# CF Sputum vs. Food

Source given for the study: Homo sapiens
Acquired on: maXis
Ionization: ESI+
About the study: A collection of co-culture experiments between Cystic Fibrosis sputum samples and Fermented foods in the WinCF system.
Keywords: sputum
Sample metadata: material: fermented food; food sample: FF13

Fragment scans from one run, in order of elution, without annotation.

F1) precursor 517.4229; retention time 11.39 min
main peaks [over 10%]: [515.3990, 357.1662, 117.0565, 517.4197, 177.1088, 220.1764, 515.4462, 452.4042, 124.0842, 254.2892, 147.1258, 193.1905, 459.8122, 301.1308]

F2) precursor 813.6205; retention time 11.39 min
main peaks [over 10%]: [184.0734, 811.6018, 253.0727, 185.0780, 810.5940, 146.9824, 758.5652, 751.5168, 181.0455, 327.1421]
other peaks [up to 10%]: [279.0873, 132.0992, 627.5391, 809.5959]

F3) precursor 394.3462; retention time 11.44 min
main peaks [over 10%]: [394.3476, 354.3769, 392.4023, 359.1635, 280.3000, 169.0908]
other peaks [up to 10%]: [163.1520, 268.1541, 124.0863, 151.0723, 199.1174, 246.1297, 148.0748, 137.1010]

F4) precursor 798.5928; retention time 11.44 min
main peaks [over 10%]: [184.0725, 798.5880, 655.5694, 146.9806, 796.5817, 737.4553, 171.1466, 439.2640, 279.8143, 253.0671, 327.1487, 654.5508, 783.5432, 568.3274]

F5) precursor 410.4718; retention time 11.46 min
main peaks [over 10%]: [410.4680, 214.2564, 408.3593, 186.0981, 95.0840, 191.1734, 302.2564, 179.1091, 210.2217, 253.1936, 83.0922, 109.1221, 228.2299, 245.1517]

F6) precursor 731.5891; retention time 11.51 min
main peaks [over 10%]: [184.0735, 264.2702, 589.5224]
other peaks [up to 10%]: [591.5234, 252.2684, 590.5214, 532.5075, 587.5432, 550.5187, 253.0684, 533.5161, 253.2801, 254.0715, 268.2640]

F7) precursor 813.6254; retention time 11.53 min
main peaks [over 10%]: [184.0719, 810.5997, 811.6026, 253.0712, 132.1035, 185.0744, 751.5351, 327.1439, 209.0804, 309.1361, 146.9810]
other peaks [up to 10%]: [627.5257, 626.5264, 752.5635]

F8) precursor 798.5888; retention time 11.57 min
main peaks [over 10%]: [798.5865, 184.0735, 253.0704, 737.4685, 737.5320, 784.5826, 655.5825, 657.5842, 207.0918, 383.2073, 184.0266, 796.5345, 271.0851, 165.1155]

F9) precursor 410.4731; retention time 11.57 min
main peaks [over 10%]: [410.4696, 187.2332, 108.0531, 178.0199, 185.0931, 168.0892, 285.1565, 109.1033, 408.4536, 152.0071, 242.2934, 166.0568, 307.1537, 348.2921]

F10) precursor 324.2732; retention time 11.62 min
main peaks [over 10%]: [324.2723, 99.0123, 147.0467, 105.0733, 282.3147, 113.0337, 112.0192, 173.0823, 213.1087, 224.1472]
other peaks [up to 10%]: [83.0833, 114.0398, 154.0659, 236.1698]

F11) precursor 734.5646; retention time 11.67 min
main peaks [over 10%]: [184.0736, 734.5745, 185.0764]
other peaks [up to 10%]: [595.4608, 313.2699, 734.5663, 732.5715, 597.4952, 255.2284, 136.1207, 591.5331, 467.3663, 269.2557, 497.3643]

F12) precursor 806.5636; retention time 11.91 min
main peaks [over 10%]: [184.0734, 143.0802, 144.1139, 146.9846, 806.5684, 185.0795, 749.5045]
other peaks [up to 10%]: [141.1021, 142.0980, 139.0830, 748.5154, 144.0770, 747.4939, 470.3456]

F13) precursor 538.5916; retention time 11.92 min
main peaks [over 10%]: [262.2551, 538.5911, 536.6053, 264.2618, 263.2553, 286.3198, 147.1080, 297.2769, 281.3200, 270.2757, 282.3180, 325.0051, 163.1524, 111.1143]

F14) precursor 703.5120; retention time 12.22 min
main peaks [over 10%]: [184.0726, 703.5154, 701.4111, 121.1020, 185.0778, 561.4802, 663.4518, 700.5291, 220.9382, 607.3884, 700.5643, 564.5495, 117.0975, 563.5398]

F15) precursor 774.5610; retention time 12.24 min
main peaks [over 10%]: [184.0739, 631.5657, 629.5444, 637.5626, 630.5511, 185.0786, 385.2631, 577.5139, 421.2414, 760.6168]
other peaks [up to 10%]: [146.9787, 175.1118, 183.2059, 258.2350]

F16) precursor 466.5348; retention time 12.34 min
main peaks [over 10%]: [466.5302, 135.1160, 191.1844]
other peaks [up to 10%]: [207.1692, 389.9181, 98.1024, 226.2138, 273.1874, 452.4254, 407.2357, 438.2764, 121.0604, 358.3769, 109.1034]

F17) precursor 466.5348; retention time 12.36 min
main peaks [over 10%]: [466.5326, 242.2811]
other peaks [up to 10%]: [203.0298, 244.2529, 153.1268, 189.0983, 428.3536, 357.8425, 254.2510, 394.3895, 151.1481, 326.3029, 447.3698, 297.3310]

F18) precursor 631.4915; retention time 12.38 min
main peaks [over 10%]: [631.4860, 313.2661, 629.3713, 629.4738, 585.4380, 321.2332, 109.0982, 111.0784, 256.2548, 95.0878, 109.0638, 203.0948, 576.4899, 235.2380]

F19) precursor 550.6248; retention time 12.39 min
main peaks [over 10%]: [264.2663, 550.6262, 252.2653, 282.2777]
other peaks [up to 10%]: [265.2702, 506.4913, 82.0642, 518.4892, 536.4953, 272.2514, 534.5651, 155.1454, 169.1241, 121.0974]

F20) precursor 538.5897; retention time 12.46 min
main peaks [over 10%]: [264.2674, 538.5880, 536.6118, 265.2676, 137.1357, 282.2800, 537.0337, 282.3082, 225.1651, 270.3112, 535.3236, 280.2530, 89.0610, 163.1045]

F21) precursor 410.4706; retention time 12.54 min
main peaks [over 10%]: [410.4713, 408.3329, 149.0193, 210.1900, 172.1651, 93.0692, 179.1490, 407.2719, 242.1390, 228.2034, 86.0978, 217.0739, 293.2971, 172.1161]

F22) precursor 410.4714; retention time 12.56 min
main peaks [over 10%]: [410.4715]
other peaks [up to 10%]: [138.1367, 95.0841, 242.2805, 299.1613, 337.3290, 158.1587, 186.1905, 106.0706, 275.2186, 99.0815, 210.1239, 324.2770, 377.0729]

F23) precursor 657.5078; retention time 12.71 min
main peaks [over 10%]: [657.5087, 122.1062, 276.1200, 655.5556, 319.2279, 655.5102, 175.0971, 483.3856, 264.2720, 303.2914, 588.5226, 383.2670, 591.5791, 248.1619]

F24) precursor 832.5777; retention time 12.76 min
main peaks [over 10%]: [184.0733, 832.5727, 146.9818, 773.5035, 774.5281, 649.5175, 199.1426, 342.3375, 503.4468, 716.6509, 631.6269, 651.5093]
other peaks [up to 10%]: [212.1743, 166.1080]

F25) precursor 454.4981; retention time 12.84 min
main peaks [over 10%]: [452.4829, 454.4959, 226.2530, 436.4892]
other peaks [up to 10%]: [242.2844, 258.2786, 228.2323, 230.2429, 215.1791, 282.3255, 88.0753, 99.0814, 359.3335, 333.2521]

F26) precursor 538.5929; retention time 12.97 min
main peaks [over 10%]: [538.5934, 536.6117, 282.3150, 520.5768, 336.3611, 282.2805, 264.2668, 264.2926]
other peaks [up to 10%]: [284.2937, 492.5519, 104.0722, 364.2679, 473.4413, 111.0493]

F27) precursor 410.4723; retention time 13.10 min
main peaks [over 10%]: [410.4695, 101.0717, 230.2493, 214.2596, 125.0868, 135.1180, 376.3270, 220.1730, 157.1000, 241.0508, 280.9889, 124.0861, 228.1548, 132.0829]

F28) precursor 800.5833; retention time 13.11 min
main peaks [over 10%]: [184.0731, 800.5759, 185.0781]
other peaks [up to 10%]: [146.9811, 86.0939, 745.4699, 621.4846, 227.2005, 784.5886, 706.5327, 658.5875, 258.1642, 655.5516, 737.5131]

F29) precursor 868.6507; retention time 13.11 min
main peaks [over 10%]: [184.0736, 810.6020, 811.5992, 593.2698, 185.0764, 209.1131, 592.2676]
other peaks [up to 10%]: [758.6047, 808.5759, 104.1038, 830.4442, 521.1771, 243.1743, 241.0940]

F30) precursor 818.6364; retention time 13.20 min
main peaks [over 10%]: [184.0731, 760.5835, 758.5729, 185.0763, 761.5766]
other peaks [up to 10%]: [762.5954, 757.5471, 522.6033, 773.5031, 119.0955, 313.2686, 759.5714, 294.2270, 274.1474]

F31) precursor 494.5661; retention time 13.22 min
main peaks [over 10%]: [494.5666]
other peaks [up to 10%]: [392.2337, 270.3165, 184.0731, 144.1131, 260.1714, 175.9759, 210.1469, 247.2448, 126.0785, 134.9983, 268.3011, 474.4366, 378.1930]

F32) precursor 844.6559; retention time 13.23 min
main peaks [over 10%]: [184.0732, 786.6080, 185.0802]
other peaks [up to 10%]: [788.6129, 782.5710, 787.6048, 146.9813, 153.0729, 783.5547, 107.9686, 774.4734, 334.2327, 125.0827, 132.1313]

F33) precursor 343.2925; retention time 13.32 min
main peaks [over 10%]: [240.2319, 296.2906, 250.2511, 245.0988, 284.1104, 240.2711, 215.1149, 132.9986, 215.9992, 216.1482, 106.0275, 172.0894, 298.3089, 193.0717]

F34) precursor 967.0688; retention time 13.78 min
main peaks [over 10%]: [922.0073, 923.0182, 962.9967, 697.5641, 622.8500, 852.8797, 738.7639]
other peaks [up to 10%]: [893.6377, 742.8872, 788.7879, 828.7122, 717.2151, 801.5906, 701.7968]
